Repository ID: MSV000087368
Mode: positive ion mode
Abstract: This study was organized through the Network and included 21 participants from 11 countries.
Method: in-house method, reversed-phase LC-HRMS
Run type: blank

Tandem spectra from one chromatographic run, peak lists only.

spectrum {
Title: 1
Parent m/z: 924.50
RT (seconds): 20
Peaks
80.948 (12.18)
90.976 (11.75)
142.938 (61.38)
164.921 (97.02)
803.617 (25.63)
804.612 (10.87)
852.589 (12.85)
863.586 (21.37)
864.587 (11.80)
874.581 (100.00)
874.638 (13.45)
875.577 (35.69)
875.595 (30.27)
876.570 (22.77)
876.601 (19.12)
904.573 (10.56)
908.573 (10.68)
}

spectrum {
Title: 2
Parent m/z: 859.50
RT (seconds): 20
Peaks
80.948 (73.88)
82.945 (37.65)
90.976 (100.00)
164.921 (89.06)
732.647 (80.22)
733.639 (23.83)
733.653 (20.14)
734.637 (19.89)
761.634 (14.43)
790.607 (33.96)
792.608 (24.73)
800.634 (32.50)
803.620 (32.13)
803.637 (26.64)
804.607 (18.02)
830.615 (16.19)
833.597 (15.10)
852.594 (15.47)
}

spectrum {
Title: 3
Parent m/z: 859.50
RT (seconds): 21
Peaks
80.948 (81.30)
82.944 (31.64)
90.976 (100.00)
158.964 (14.38)
164.921 (41.60)
226.953 (15.58)
590.709 (17.99)
648.676 (19.84)
658.705 (13.92)
716.666 (14.11)
726.696 (15.19)
732.647 (48.17)
734.640 (14.22)
784.653 (16.93)
790.609 (31.05)
792.602 (16.44)
800.632 (22.46)
803.620 (14.33)
}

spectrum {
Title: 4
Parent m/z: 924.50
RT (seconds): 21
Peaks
80.948 (76.81)
80.953 (20.40)
82.945 (30.71)
90.976 (94.63)
164.920 (40.06)
226.951 (23.44)
732.647 (26.56)
732.664 (18.47)
784.644 (19.91)
790.615 (33.89)
792.602 (28.15)
800.629 (34.67)
803.617 (24.63)
804.624 (18.08)
858.588 (22.13)
868.625 (18.03)
874.581 (100.00)
876.570 (31.30)
}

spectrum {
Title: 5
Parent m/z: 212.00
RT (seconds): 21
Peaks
73.046 (8.62)
80.947 (14.07)
80.953 (5.12)
82.943 (7.31)
90.976 (24.80)
90.978 (20.87)
90.980 (9.23)
91.054 (7.95)
93.069 (7.37)
93.071 (8.56)
164.921 (100.00)
164.928 (15.36)
166.915 (12.34)
191.000 (8.53)
205.066 (6.09)
207.029 (4.87)
207.032 (9.75)
207.038 (4.87)
}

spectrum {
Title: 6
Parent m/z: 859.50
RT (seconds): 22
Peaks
80.948 (98.83)
82.945 (38.70)
90.976 (28.44)
142.938 (23.54)
164.920 (95.26)
710.661 (21.41)
732.644 (100.00)
734.643 (27.51)
790.607 (52.34)
792.605 (34.72)
803.617 (61.82)
803.643 (23.34)
804.604 (22.69)
804.633 (24.00)
830.618 (21.97)
832.601 (25.34)
833.600 (21.69)
852.594 (41.65)
}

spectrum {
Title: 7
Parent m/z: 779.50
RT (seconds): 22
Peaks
80.947 (48.36)
82.945 (17.88)
90.977 (7.84)
142.938 (32.69)
164.920 (100.00)
568.736 (7.83)
590.717 (28.25)
648.673 (9.53)
650.668 (6.85)
661.683 (7.83)
688.682 (15.36)
710.666 (11.62)
721.649 (7.31)
732.650 (64.31)
733.656 (13.54)
734.646 (16.30)
750.587 (10.28)
752.590 (9.59)
}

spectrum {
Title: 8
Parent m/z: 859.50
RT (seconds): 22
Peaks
80.947 (57.52)
82.946 (20.61)
142.938 (63.04)
164.921 (100.00)
590.717 (22.77)
710.666 (19.90)
732.644 (75.83)
734.640 (23.17)
790.607 (23.49)
792.616 (25.37)
803.608 (35.91)
803.620 (43.92)
804.609 (22.08)
830.615 (22.19)
832.601 (19.82)
852.592 (55.76)
854.595 (17.71)
}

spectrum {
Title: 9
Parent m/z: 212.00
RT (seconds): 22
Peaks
56.050 (4.96)
58.065 (4.96)
73.046 (9.92)
77.038 (21.70)
79.053 (6.62)
80.948 (8.27)
91.050 (4.96)
91.056 (8.27)
93.071 (6.62)
107.047 (4.96)
119.050 (8.27)
121.064 (8.27)
135.045 (9.92)
164.920 (100.00)
165.055 (13.18)
190.999 (6.62)
207.032 (21.95)
208.036 (6.82)
}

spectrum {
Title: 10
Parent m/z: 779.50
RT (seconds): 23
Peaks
80.947 (15.10)
142.938 (63.28)
164.920 (100.00)
426.801 (10.99)
448.782 (11.91)
568.733 (33.20)
590.717 (37.04)
650.687 (19.71)
661.681 (16.96)
666.701 (18.81)
688.685 (53.17)
690.684 (12.83)
710.661 (39.84)
721.663 (17.50)
732.653 (54.83)
733.647 (15.78)
734.643 (14.45)
750.596 (12.12)
}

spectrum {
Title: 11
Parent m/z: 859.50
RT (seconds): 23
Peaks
142.939 (81.10)
164.920 (84.52)
590.719 (21.23)
710.669 (38.65)
721.657 (18.62)
732.647 (100.00)
733.650 (24.98)
734.646 (19.10)
781.629 (15.00)
790.609 (16.30)
792.625 (29.15)
803.611 (21.36)
830.606 (36.18)
832.610 (19.74)
852.600 (51.17)
853.596 (14.86)
854.592 (19.08)
}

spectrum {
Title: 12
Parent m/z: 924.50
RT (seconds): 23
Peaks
142.938 (100.00)
164.920 (84.08)
688.682 (16.72)
710.663 (43.73)
732.644 (28.88)
732.658 (40.55)
792.622 (24.56)
803.620 (33.30)
803.631 (25.88)
804.624 (18.99)
808.638 (37.45)
830.615 (44.97)
852.592 (37.67)
863.589 (18.81)
864.593 (18.46)
874.581 (56.35)
875.589 (24.83)
876.567 (18.86)
}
